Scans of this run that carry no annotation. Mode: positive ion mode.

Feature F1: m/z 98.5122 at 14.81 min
96.010: 92
95.986: 6
95.011: 13
90.948: 10
88.002: 4
87.004: 100
86.004: 6
82.997: 4
77.999: 12
77.002: 4

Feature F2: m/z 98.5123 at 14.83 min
97.010: 11
96.010: 92
95.011: 6
90.947: 6
87.004: 100
86.007: 5
78.000: 11

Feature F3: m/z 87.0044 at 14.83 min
87.004: 100
81.999: 20

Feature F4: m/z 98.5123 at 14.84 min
97.010: 9
96.010: 86
95.012: 4
87.004: 100
86.006: 5
77.999: 6

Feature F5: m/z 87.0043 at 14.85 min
87.004: 100
80.024: 21
79.927: 11
77.003: 34

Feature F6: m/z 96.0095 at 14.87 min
92.946: 18
90.041: 26
87.004: 100
86.006: 55

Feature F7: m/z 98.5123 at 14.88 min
97.011: 7
96.009: 100
95.009: 5
90.948: 7
87.004: 94
86.006: 10
77.999: 7

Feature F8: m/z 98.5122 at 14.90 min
97.009: 5
96.010: 100
95.013: 8
90.947: 6
87.004: 100
86.006: 6
77.999: 7

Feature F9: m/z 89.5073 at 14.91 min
87.004: 100
86.007: 12
77.999: 6

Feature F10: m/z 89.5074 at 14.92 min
87.004: 100
86.006: 11
77.998: 4

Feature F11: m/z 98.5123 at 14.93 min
97.007: 6
96.010: 100
95.012: 8
90.947: 8
87.004: 81
86.006: 5
77.999: 4

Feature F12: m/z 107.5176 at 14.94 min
96.011: 10
95.012: 100
93.022: 14
90.948: 10
87.006: 38
86.007: 78

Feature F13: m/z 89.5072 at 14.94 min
87.004: 100
86.007: 10
77.999: 7

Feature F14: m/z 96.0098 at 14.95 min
96.009: 54
90.948: 11
87.004: 100
86.007: 12
77.999: 11

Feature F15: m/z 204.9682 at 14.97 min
200.002: 15
181.950: 25
174.901: 24
164.105: 16
162.003: 19
161.094: 37
158.988: 14
143.998: 74
129.141: 18
125.986: 63
115.980: 24
115.058: 22
114.974: 16
114.055: 26
96.039: 12
91.055: 21
84.961: 100
80.048: 13

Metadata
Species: Mus musculus
Instrument: maXis
Run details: extract: ethanol-water (9:1); time: 11 months; health: NASH, obesity, HCC,CD8KO, ABX; genotype: Cd8a knockout; treatment: high-fat diet; antibiotics: ampicillin, vancomycin, neomycin, metronidazole; material: feces; strain: C57Bl/6; method: reverse phase C18, ESI positive, maXis Impact HD
Title: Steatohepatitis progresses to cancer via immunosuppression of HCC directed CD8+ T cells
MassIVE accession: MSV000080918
